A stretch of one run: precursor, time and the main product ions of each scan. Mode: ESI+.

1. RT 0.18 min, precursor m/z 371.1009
m/z|int
127.8858|120
127.9266|139
127.9673|149
191.0510|150
191.0885|123
191.1299|122
191.1389|124
262.8122|145
307.6642|173
355.0691|999

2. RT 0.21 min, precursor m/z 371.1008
m/z|int
127.9478|222
127.9898|113
128.0131|95
143.0226|108
191.1120|154
191.1726|100
191.1895|163
262.8015|134
343.2473|120
355.0679|999

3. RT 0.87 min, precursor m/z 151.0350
m/z|int
70.9210|50
112.0058|999
127.8279|38
127.8569|87
127.8869|54
127.9005|44
127.9071|39
127.9430|43
130.0165|207
143.0402|67

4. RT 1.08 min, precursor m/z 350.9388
m/z|int
143.0390|137
158.9119|470
190.9589|136
190.9916|173
191.1073|143
191.7749|137
230.9897|245
252.9716|999
307.0415|167
343.2606|167

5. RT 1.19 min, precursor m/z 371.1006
m/z|int
143.0339|97
190.9343|131
191.0085|110
191.0977|96
191.1258|103
191.7677|135
262.8172|100
315.7344|90
343.2734|104
355.0690|999

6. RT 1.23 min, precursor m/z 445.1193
m/z|int
127.8587|132
143.0423|124
190.9768|124
191.0527|147
191.1144|124
191.7790|157
307.6996|116
343.2615|144
359.0253|115
429.0879|999

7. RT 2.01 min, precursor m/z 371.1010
m/z|int
127.8551|76
127.8990|87
127.9967|75
143.0329|80
190.9913|86
191.1416|125
262.8128|81
307.6778|77
315.7724|82
355.0688|999

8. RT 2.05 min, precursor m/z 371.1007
m/z|int
127.8264|88
127.8364|92
127.9828|84
143.0264|107
190.9450|119
191.0274|111
191.1366|91
191.2127|87
262.8067|87
355.0687|999

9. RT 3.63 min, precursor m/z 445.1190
m/z|int
127.8367|150
143.0287|111
190.9565|120
191.0704|109
191.1387|118
262.8040|119
341.0150|101
343.2538|121
359.0306|107
429.0876|999

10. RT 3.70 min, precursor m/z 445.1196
m/z|int
127.8798|118
143.0359|132
190.9175|132
191.0108|105
191.0291|110
191.0701|136
191.1460|101
191.7711|140
262.8138|98
429.0882|999

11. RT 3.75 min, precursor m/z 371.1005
m/z|int
127.8962|109
143.0254|103
173.0603|136
190.9044|99
190.9693|95
191.0276|99
262.8029|95
343.2512|101
353.1838|181
355.0691|999

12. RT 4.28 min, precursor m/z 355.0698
m/z|int
143.0275|155
173.0629|206
190.9492|140
190.9705|134
262.8058|154
266.9980|314
268.9772|174
285.0094|999
343.2556|131
353.1871|239

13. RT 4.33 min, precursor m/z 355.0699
m/z|int
127.8263|173
143.0324|159
190.9477|148
191.0437|142
262.8038|152
266.9983|348
268.9775|260
285.0088|999
307.6743|167
343.2525|145

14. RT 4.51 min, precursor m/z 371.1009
m/z|int
143.0167|159
173.0492|163
190.9494|115
191.0138|184
191.1087|109
199.8008|109
262.8045|140
343.2565|135
353.1623|227
355.0688|999

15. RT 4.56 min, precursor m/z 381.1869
m/z|int
127.9329|119
143.0299|136
190.9325|167
190.9720|116
191.0063|133
191.1227|114
235.0807|160
254.1573|151
317.1888|999
343.2612|114

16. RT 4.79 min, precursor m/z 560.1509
m/z|int
143.0262|53
190.9962|46
191.0285|43
191.0677|55
191.1273|55
191.2028|54
262.8249|50
343.2784|51
381.0927|999
467.2398|110

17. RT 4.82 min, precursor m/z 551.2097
m/z|int
287.0994|999
311.1229|65
328.1500|76
415.1443|69
446.1909|140
467.2097|66
489.1959|78
507.2070|162
533.1865|199
534.1680|64

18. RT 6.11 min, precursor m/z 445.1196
m/z|int
127.8307|139
127.8882|137
143.0324|171
190.9494|186
191.0261|181
191.1089|142
191.1395|232
191.2165|143
199.8015|138
429.0882|999

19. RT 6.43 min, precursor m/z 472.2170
m/z|int
127.8885|116
127.9590|117
127.9731|141
143.0308|114
147.0438|139
191.0698|136
262.8039|140
343.2500|119
409.1479|999
467.2030|288

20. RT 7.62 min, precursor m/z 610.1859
m/z|int
191.0825|155
191.1398|149
199.8010|122
262.8098|135
343.2611|125
355.0688|527
467.2139|287
484.2792|999
485.2826|332
572.0856|277

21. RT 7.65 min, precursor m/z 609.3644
m/z|int
191.0771|88
191.1110|67
191.1616|83
191.2226|80
262.8143|86
359.1937|108
467.2261|182
474.9158|85
484.2791|999
572.0825|173

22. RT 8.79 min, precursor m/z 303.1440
m/z|int
127.9338|78
143.0198|78
173.0540|122
191.1142|80
191.1558|81
191.2176|75
243.1486|999
262.8029|74
285.1588|229
288.1419|75

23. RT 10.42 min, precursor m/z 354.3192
m/z|int
127.8844|132
143.0178|180
173.0509|183
190.9848|130
191.0052|131
191.0612|212
191.1579|149
191.1786|147
313.2919|294
331.3020|999

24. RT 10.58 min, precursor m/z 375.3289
m/z|int
143.0220|103
190.9749|90
191.0033|107
191.0373|102
191.0817|102
191.1083|89
191.1480|92
211.2047|269
313.2368|999
343.2664|92

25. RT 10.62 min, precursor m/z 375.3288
m/z|int
127.8780|95
127.9197|76
143.0181|97
190.9581|88
191.0163|123
191.0609|85
211.2051|162
262.8170|82
313.2366|999
343.2708|74

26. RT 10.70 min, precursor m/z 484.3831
m/z|int
173.0596|165
190.9829|107
191.0679|109
262.8204|135
343.2755|129
353.1810|199
467.2395|256
467.3554|999
474.9103|108
480.7198|250

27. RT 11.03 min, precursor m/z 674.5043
m/z|int
191.0268|57
191.0607|71
191.1044|63
262.8087|55
287.2547|60
467.2126|112
503.3032|77
572.1083|123
657.4772|999
672.7845|116

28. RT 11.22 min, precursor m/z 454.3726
m/z|int
127.9674|75
143.0290|96
191.0165|71
191.0312|77
191.0690|115
191.0944|72
191.1464|73
191.1877|96
343.2591|69
437.3467|999

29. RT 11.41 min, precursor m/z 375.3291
m/z|int
127.8893|118
127.9839|106
143.0291|143
191.0840|122
191.0977|108
191.1596|116
211.2048|223
262.8147|122
313.2366|999
343.2650|121

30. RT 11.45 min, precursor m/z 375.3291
m/z|int
127.8848|118
127.9268|125
191.0168|133
191.0363|109
191.0712|123
191.1505|123
211.2043|228
262.8107|128
313.2365|999
353.1806|165

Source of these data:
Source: Homo sapiens
MS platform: LTQ Orbitrap
Sample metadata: time: 120 min; treatment: bilberry (Vaccinium myrtillus) supplement; method: positive ionization, DDA, LTQ Orbitrap; material: urine
Data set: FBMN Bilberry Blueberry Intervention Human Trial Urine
